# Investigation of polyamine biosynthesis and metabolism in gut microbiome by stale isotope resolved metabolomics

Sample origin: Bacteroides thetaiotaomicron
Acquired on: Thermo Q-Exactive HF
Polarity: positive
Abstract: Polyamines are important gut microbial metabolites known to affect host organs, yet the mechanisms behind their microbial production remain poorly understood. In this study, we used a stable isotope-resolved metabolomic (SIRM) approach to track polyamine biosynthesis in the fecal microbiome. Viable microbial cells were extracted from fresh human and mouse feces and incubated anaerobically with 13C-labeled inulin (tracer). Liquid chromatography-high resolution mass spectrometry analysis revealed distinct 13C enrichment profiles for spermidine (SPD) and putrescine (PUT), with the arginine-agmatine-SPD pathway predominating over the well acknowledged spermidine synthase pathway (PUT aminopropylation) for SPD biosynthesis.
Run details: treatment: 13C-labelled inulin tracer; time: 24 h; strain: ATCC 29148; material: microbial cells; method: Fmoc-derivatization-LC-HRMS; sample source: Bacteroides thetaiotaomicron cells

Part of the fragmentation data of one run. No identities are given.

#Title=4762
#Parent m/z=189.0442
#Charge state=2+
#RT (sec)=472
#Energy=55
(179.0859, 1000) (178.0779, 618) (56.9656, 387) (150.0076, 301) (180.0891, 170) (84.0814, 128) (168.0182, 94) (113.9867, 85) (131.9971, 75) (129.1025, 36)
(173.0234, 32) (85.9919, 30) (130.0865, 30) (72.9604, 29) (204.3326, 23)

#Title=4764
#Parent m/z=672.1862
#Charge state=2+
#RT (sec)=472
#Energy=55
(179.0858, 1000) (178.0779, 524) (190.0025, 176) (180.0891, 120) (273.0438, 93) (241.0538, 85) (171.9919, 84) (354.0654, 82) (175.9868, 68) (253.0538, 58)
(271.0645, 55) (336.0548, 48) (193.9974, 40) (208.0128, 26) (255.0333, 26) (213.0185, 23) (259.0647, 22) (377.0811, 21)

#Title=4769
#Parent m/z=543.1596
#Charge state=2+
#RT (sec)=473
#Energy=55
(179.0859, 1000) (178.0780, 533) (190.0025, 213) (180.0891, 149) (171.9919, 76) (171.0444, 54) (255.0290, 52) (189.0549, 50) (208.0132, 49) (273.0405, 49)
(312.0508, 29) (172.0285, 26) (320.9863, 25) (241.0541, 24) (213.0184, 22)

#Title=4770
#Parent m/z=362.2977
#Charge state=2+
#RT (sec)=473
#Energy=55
(179.0858, 1000) (283.2634, 397) (178.0780, 322) (102.0919, 296) (202.1076, 276) (145.0497, 233) (81.0705, 200) (123.1172, 155) (84.0814, 155) (57.0707, 128)
(180.0893, 114) (85.0654, 106) (340.3214, 101) (58.0659, 94) (284.2670, 78) (140.1436, 68) (67.0551, 57) (95.0861, 55) (165.0701, 44) (270.2789, 42)
(88.0762, 40) (62.0608, 37) (99.0445, 35) (71.0862, 33) (324.2170, 26) (162.0762, 24) (123.0555, 23) (341.3248, 23) (73.0291, 22) (203.1114, 22)
(299.3128, 21) (101.0237, 20)

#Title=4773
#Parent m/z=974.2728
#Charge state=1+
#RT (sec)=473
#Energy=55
(179.0858, 1000) (176.0136, 605) (178.0779, 465) (194.0242, 231) (187.0296, 175) (233.0351, 155) (215.0245, 151) (131.0398, 115) (199.0296, 105) (136.0187, 93)
(118.0083, 89) (175.0297, 85) (97.0082, 83) (180.0891, 69) (160.0187, 64) (205.0402, 51) (120.0239, 35) (108.0240, 29) (193.0402, 26) (217.0402, 21)

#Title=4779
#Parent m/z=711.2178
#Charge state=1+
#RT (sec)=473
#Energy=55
(179.0858, 1000) (178.0779, 453) (180.0891, 106) (84.0815, 36) (70.0659, 32) (304.8802, 32) (120.0812, 31) (78.0193, 31) (165.0704, 27) (86.0607, 20)

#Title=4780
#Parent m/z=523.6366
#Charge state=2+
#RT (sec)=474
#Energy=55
(179.0858, 1000) (178.0779, 421) (132.0658, 187) (190.0025, 172) (86.0607, 141) (171.9919, 94) (86.0971, 83) (180.0891, 80) (273.0436, 52) (241.0537, 41)
(175.9869, 34) (253.0538, 30) (208.0131, 27) (354.0653, 24) (271.0645, 23) (255.0333, 21)

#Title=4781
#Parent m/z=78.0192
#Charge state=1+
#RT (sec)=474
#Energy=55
(78.0193, 1000) (56.9657, 355) (72.9379, 218) (65.8490, 158) (74.2011, 154) (65.8156, 153) (63.2893, 141) (65.7752, 139) (68.7141, 131) (63.7765, 128)
(54.9405, 116) (71.3115, 110)

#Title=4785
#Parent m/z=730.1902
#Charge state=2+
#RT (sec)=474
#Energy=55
(179.0858, 1000) (178.0779, 591) (190.0025, 435) (171.9919, 265) (180.0891, 106) (273.0433, 63) (241.0539, 51) (213.0184, 50) (195.0080, 45) (208.0131, 39)
(375.1682, 27) (171.0444, 25) (377.1747, 25) (172.0282, 24) (153.9814, 23) (189.0550, 23) (255.0319, 20)

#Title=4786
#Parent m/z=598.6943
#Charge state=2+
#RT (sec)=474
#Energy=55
(179.0858, 1000) (178.0779, 552) (283.0968, 211) (326.1026, 211) (308.0920, 181) (180.0891, 122) (190.0025, 122) (265.0863, 108) (171.9919, 62) (209.1287, 43)
(331.1080, 37) (282.1127, 34) (125.0713, 29) (349.1187, 28) (474.1710, 28) (229.0497, 28) (327.1059, 24) (456.1591, 24)

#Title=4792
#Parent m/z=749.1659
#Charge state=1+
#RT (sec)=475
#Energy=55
(56.9656, 1000) (190.0024, 853) (171.9918, 468) (179.0858, 210) (273.0435, 163) (241.0536, 161) (195.0079, 125) (178.0778, 116) (213.0184, 111) (208.0131, 65)
(255.0331, 52) (259.0643, 46) (291.0543, 34) (153.9812, 33) (202.1073, 28) (70.0659, 26) (180.0892, 21) (304.8700, 21)

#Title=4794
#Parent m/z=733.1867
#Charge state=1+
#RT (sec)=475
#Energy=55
(179.0858, 1000) (178.0779, 532) (174.0249, 265) (70.0659, 204) (165.0701, 88) (192.0356, 87) (180.0892, 79) (197.0408, 48) (120.0146, 33) (77.0091, 30)
(102.0042, 27) (185.0408, 23) (127.0868, 22)

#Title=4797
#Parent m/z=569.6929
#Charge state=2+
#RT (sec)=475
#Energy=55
(179.0858, 1000) (178.0779, 564) (283.0967, 188) (326.1027, 183) (308.0919, 154) (180.0891, 112) (265.0861, 80) (190.0027, 66) (282.1127, 30) (283.0598, 30)
(474.1684, 29) (331.1077, 28) (209.1290, 26) (229.0496, 26) (241.0541, 25) (208.0135, 24) (273.0432, 24) (349.1191, 21)

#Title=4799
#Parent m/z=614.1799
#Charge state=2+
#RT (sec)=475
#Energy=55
(179.0858, 1000) (178.0779, 429) (180.0891, 135) (354.0649, 76) (175.9869, 71) (273.0435, 64) (241.0537, 63) (203.0815, 59) (336.0548, 53) (271.0646, 42)
(304.8772, 38) (253.0540, 37) (175.0867, 37) (193.9974, 32) (130.0654, 31) (91.0549, 31) (324.0554, 25) (377.0821, 23) (245.0925, 22) (130.0866, 21)
(259.0647, 21) (255.0332, 20)

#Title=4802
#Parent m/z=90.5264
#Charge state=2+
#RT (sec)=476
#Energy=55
(113.9642, 1000) (56.9657, 481) (68.9530, 469) (87.0048, 326) (131.9747, 314) (72.9380, 267) (65.6099, 231) (115.9644, 196) (119.1957, 186) (100.1944, 185)
(167.4198, 174) (74.0689, 173) (65.0394, 170) (83.7882, 167) (68.2480, 166) (78.2332, 159) (80.8341, 159) (131.3586, 157) (118.1536, 154) (62.0975, 154)
(77.2540, 153) (74.0713, 149) (65.7108, 148) (53.0164, 143) (59.8861, 131) (55.8835, 128)

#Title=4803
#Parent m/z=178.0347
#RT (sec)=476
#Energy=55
(176.0621, 1000) (101.0238, 872)

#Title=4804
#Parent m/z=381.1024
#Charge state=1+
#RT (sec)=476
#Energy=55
(179.0858, 1000) (178.0779, 366) (136.0187, 124) (180.0893, 76) (118.0083, 71) (97.0082, 50) (202.8368, 26)

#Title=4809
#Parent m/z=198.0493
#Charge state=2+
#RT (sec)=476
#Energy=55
(176.0136, 1000) (70.0659, 524) (170.0812, 347) (194.0241, 333) (97.0081, 325) (179.0861, 324) (178.0778, 275) (174.0250, 267) (124.0759, 265) (153.0700, 186)
(114.0553, 179) (148.0187, 154) (116.0709, 149) (206.0618, 146) (56.9656, 137) (139.0868, 126) (131.9971, 123) (304.8738, 117) (139.0182, 108) (121.0079, 105)
(78.9978, 102) (152.0625, 92) (180.0891, 90) (150.0075, 86) (55.0187, 83) (91.0550, 82) (66.0279, 74) (152.0705, 65) (66.0061, 62) (92.3027, 60)
(81.0706, 58) (192.0355, 53) (97.9514, 52) (71.5297, 52) (175.0262, 52) (174.9857, 51)

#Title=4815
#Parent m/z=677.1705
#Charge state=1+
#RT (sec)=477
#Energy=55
(179.0859, 1000) (178.0779, 549) (176.0137, 401) (194.0242, 139) (180.0890, 127) (187.0298, 90) (97.0081, 67) (215.0244, 61) (199.0297, 60) (233.0354, 51)
(160.0187, 46) (70.0660, 44) (175.0293, 43) (136.0187, 38) (165.0701, 36) (118.0082, 34) (180.0811, 22)

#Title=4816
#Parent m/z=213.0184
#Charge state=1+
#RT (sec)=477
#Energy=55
(56.9656, 1000) (179.0862, 499) (190.0025, 435) (178.0780, 349) (165.0702, 312) (180.0892, 130) (171.9921, 107) (208.0131, 78) (166.0734, 73) (71.9765, 73)
(213.0187, 57) (89.9643, 49) (104.9083, 44) (187.0758, 42) (152.0625, 41) (177.0701, 38) (72.9380, 36) (167.0863, 29) (176.0612, 27) (97.0082, 26)
(195.0080, 25) (70.0659, 25) (72.0817, 25)

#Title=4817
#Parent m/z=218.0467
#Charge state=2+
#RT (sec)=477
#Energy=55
(179.0865, 1000) (178.0780, 900) (176.0137, 864) (180.0892, 460) (194.0242, 293) (189.0825, 243) (187.0755, 234) (177.0705, 207) (154.9077, 183) (97.0080, 167)
(304.8726, 152) (203.5969, 139) (195.9585, 138) (56.9656, 135) (199.0296, 128) (196.0198, 119) (144.0810, 111) (188.0789, 105) (213.9686, 103) (139.0183, 100)
(138.9945, 99) (203.1436, 95) (195.0806, 94) (84.0814, 94) (148.0186, 90) (120.0812, 76) (70.0659, 75) (205.0865, 72) (176.0614, 71) (190.0023, 71)
(121.0077, 69) (203.5851, 69) (95.0497, 65) (177.0170, 65) (205.0763, 61) (178.0093, 58)

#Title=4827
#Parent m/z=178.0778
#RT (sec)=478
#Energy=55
(178.0778, 1000) (152.0621, 5)

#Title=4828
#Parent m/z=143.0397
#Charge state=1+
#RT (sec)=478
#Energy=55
(97.0082, 1000) (138.0343, 969) (120.0239, 952) (78.9978, 343) (84.9604, 174) (102.0138, 167) (143.0400, 78) (110.8700, 68) (55.0552, 65)

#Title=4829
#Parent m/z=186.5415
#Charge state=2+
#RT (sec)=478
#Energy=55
(176.0137, 1000) (97.0082, 688) (70.0659, 388) (194.0244, 323) (202.1507, 291) (88.0223, 250) (139.0184, 242) (160.0186, 241) (125.0028, 226) (148.0187, 193)
(199.0298, 185) (121.0079, 183) (106.9924, 183) (72.0451, 177) (78.9978, 170) (204.0087, 166) (304.8794, 140) (120.0240, 112) (83.0862, 90) (143.0732, 57)
(304.8582, 54) (179.0860, 50) (85.0404, 47) (55.0551, 43) (146.0032, 41) (72.0815, 40) (183.0350, 39) (77.6586, 39) (81.0700, 38) (158.0970, 38)
(109.0525, 36) (102.0135, 36) (162.0348, 36) (158.0031, 34) (166.0304, 34) (314.3397, 34)

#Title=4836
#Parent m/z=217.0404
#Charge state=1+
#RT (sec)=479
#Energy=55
(178.0779, 1000) (179.0861, 871) (187.0756, 452) (176.0137, 431) (180.0892, 148) (194.0243, 131) (205.0862, 123) (97.0082, 105) (56.9656, 84) (176.0597, 74)
(139.0184, 71) (158.0489, 66) (199.0298, 65) (138.9947, 65) (154.9074, 57) (148.0186, 54) (141.0336, 49) (185.0601, 46) (189.0822, 46) (188.0790, 43)
(121.0079, 41) (130.0177, 35) (183.0443, 35) (138.0344, 34) (78.9977, 28) (60.9586, 27) (84.0814, 26) (159.0443, 25) (116.0710, 25) (170.0968, 24)
(70.0659, 21) (217.0399, 21) (134.0127, 21) (207.0927, 20)

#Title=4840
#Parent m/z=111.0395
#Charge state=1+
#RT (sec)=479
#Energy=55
(68.9528, 1000) (105.0037, 629) (70.9426, 496) (88.9530, 450) (100.0246, 396) (70.9067, 381) (61.0502, 373) (78.9952, 363) (68.9978, 343) (65.9230, 306)
(73.0378, 299) (64.0923, 280)

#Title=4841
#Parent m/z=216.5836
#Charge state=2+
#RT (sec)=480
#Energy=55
(179.0859, 1000) (178.0779, 731) (187.0756, 551) (176.0136, 415) (205.0861, 175) (194.0242, 138) (180.0891, 122) (199.0295, 71) (176.0595, 64) (97.0082, 56)
(138.9946, 54) (158.0492, 52) (56.9656, 48) (185.0599, 47) (148.0185, 43) (170.0969, 40) (139.0184, 40) (121.0079, 39) (183.0443, 38) (231.0657, 37)
(141.0339, 33) (188.0793, 30) (159.0444, 29) (228.1024, 27) (205.1668, 26) (164.0235, 24) (78.9978, 20) (304.8774, 20) (134.0128, 20)

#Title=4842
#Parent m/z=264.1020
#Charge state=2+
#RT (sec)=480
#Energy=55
(179.0859, 1000) (178.0779, 655) (282.1127, 427) (300.1234, 204) (180.0890, 109) (219.1745, 101) (120.0811, 83) (165.0702, 57) (146.0602, 57) (305.1288, 55)
(280.0980, 52) (278.0815, 47) (229.0498, 41) (264.1024, 41) (284.1277, 29) (302.1379, 27) (323.1392, 27) (283.1154, 26) (225.0549, 25) (296.0914, 23)
(283.0970, 23) (271.0954, 21) (56.9656, 21)

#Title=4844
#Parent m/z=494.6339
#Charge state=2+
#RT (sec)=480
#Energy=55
(179.0858, 1000) (178.0779, 539) (190.0025, 147) (180.0890, 136) (241.0537, 102) (273.0433, 99) (175.9868, 81) (253.0535, 74) (354.0648, 74) (263.0819, 70)
(336.0543, 55) (193.9974, 53) (271.0642, 50) (171.9919, 46) (208.0129, 36) (202.7316, 32) (255.0325, 31) (304.8720, 28) (259.0646, 25) (324.0552, 23)
(70.0659, 23)

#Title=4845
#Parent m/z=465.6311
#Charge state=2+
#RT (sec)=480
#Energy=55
(179.0859, 1000) (178.0779, 389) (231.0655, 161) (180.0891, 128) (273.0439, 122) (241.0538, 107) (175.9870, 98) (213.0549, 74) (354.0652, 73) (150.0076, 62)
(271.0643, 60) (193.9975, 59) (253.0540, 57) (336.0541, 50) (70.0659, 49) (188.0597, 41) (187.0756, 37) (255.0336, 34) (170.0492, 31) (259.0648, 29)
(249.0760, 27) (204.5421, 24) (168.0180, 24) (304.8748, 24) (270.0766, 22)

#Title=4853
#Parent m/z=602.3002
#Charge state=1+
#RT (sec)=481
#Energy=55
(179.0858, 1000) (178.0779, 388) (180.0892, 86) (154.9075, 50) (74.0244, 31) (102.0555, 31) (70.0659, 26) (84.0815, 21)

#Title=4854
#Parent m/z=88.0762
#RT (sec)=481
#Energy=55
(88.0763, 1000) (70.0659, 9)

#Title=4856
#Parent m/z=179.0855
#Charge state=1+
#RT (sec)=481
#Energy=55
(179.0859, 1000) (177.0703, 19)

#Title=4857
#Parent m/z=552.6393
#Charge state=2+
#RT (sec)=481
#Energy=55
(179.0859, 1000) (178.0779, 612) (190.0025, 427) (171.9919, 304) (180.0892, 144) (273.0437, 46) (208.0129, 45) (304.8748, 34) (241.0539, 33) (202.3441, 33)
(213.0185, 33) (283.0604, 28) (195.0084, 27)

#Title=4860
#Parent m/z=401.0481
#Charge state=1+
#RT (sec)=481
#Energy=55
(179.0859, 1000) (178.0780, 328) (180.0890, 131) (165.0699, 42) (115.0870, 37) (116.0985, 31) (72.0815, 21)

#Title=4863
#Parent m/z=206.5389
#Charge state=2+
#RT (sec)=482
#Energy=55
(203.4019, 1000) (179.0865, 782) (105.0704, 696) (178.0780, 665) (304.8740, 613) (180.0889, 416) (150.0268, 279) (227.0230, 276) (225.0435, 254) (88.0222, 235)
(74.4233, 225) (81.0706, 211) (74.3979, 200) (104.9083, 194) (71.3661, 191) (71.3925, 190) (149.1324, 185) (77.5067, 185) (71.4165, 183) (116.0532, 180)
(84.6500, 176) (65.9036, 174) (165.0703, 173) (71.3713, 172) (119.0860, 171) (74.3752, 169) (174.3793, 166) (68.5882, 163) (106.6707, 161) (54.4873, 157)
(200.9368, 157) (71.4407, 156) (62.4447, 156) (101.9636, 155) (163.9339, 153) (81.0360, 152)

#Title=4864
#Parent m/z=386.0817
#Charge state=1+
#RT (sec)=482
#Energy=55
(179.0859, 1000) (178.0780, 491) (180.0891, 101) (203.1594, 87) (304.8699, 85) (165.0701, 61) (146.0715, 56) (203.1476, 43) (84.0813, 43) (164.0133, 40)
(120.0237, 38) (256.0307, 37) (146.0030, 37) (243.0224, 33) (125.0029, 33) (145.0497, 30) (255.0228, 28) (97.0081, 26) (181.0923, 25) (136.0184, 24)
(107.0493, 24) (174.8285, 22) (202.1073, 22) (369.0910, 21)

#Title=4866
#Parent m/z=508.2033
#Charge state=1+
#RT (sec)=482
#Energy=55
(179.0858, 1000) (178.0779, 484) (268.1240, 186) (286.1344, 159) (70.0659, 151) (180.0891, 130) (190.0025, 93) (269.1078, 75) (266.1077, 63) (56.9656, 60)
(312.1139, 59) (287.1184, 55) (233.0714, 49) (84.0815, 48) (239.0970, 44) (229.0769, 34) (160.0551, 31) (257.1079, 31) (250.1134, 30) (86.0971, 29)
(115.0870, 28) (208.0128, 26) (330.1226, 26) (294.1035, 25) (269.1252, 23) (284.1190, 21) (171.9920, 21)

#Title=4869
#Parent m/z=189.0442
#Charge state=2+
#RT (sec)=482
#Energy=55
(179.0859, 1000) (178.0779, 620) (56.9656, 370) (150.0076, 289) (180.0891, 197) (168.0182, 117) (131.9971, 74) (113.9866, 67) (173.0237, 46) (85.9919, 36)
(84.0814, 34) (74.9761, 25) (72.9604, 22)

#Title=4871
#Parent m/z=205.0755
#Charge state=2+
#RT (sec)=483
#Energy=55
(176.0136, 1000) (179.0862, 932) (149.0235, 870) (178.0779, 674) (97.0081, 443) (194.0241, 355) (160.0184, 338) (203.1450, 319) (187.0755, 301) (125.0029, 256)
(304.8750, 216) (139.0183, 204) (222.0190, 204) (180.0889, 191) (199.0296, 186) (121.0079, 158) (120.0810, 152) (122.0603, 143) (121.0287, 121) (134.0599, 115)
(227.0241, 107) (162.0553, 102) (148.0183, 89) (56.9656, 88) (205.0759, 86) (105.0703, 86) (106.9925, 85) (177.0171, 79) (165.0697, 72) (91.0548, 70)
(78.9977, 69) (65.0391, 68) (121.1016, 68) (113.9642, 65) (132.0808, 65) (57.0707, 65)
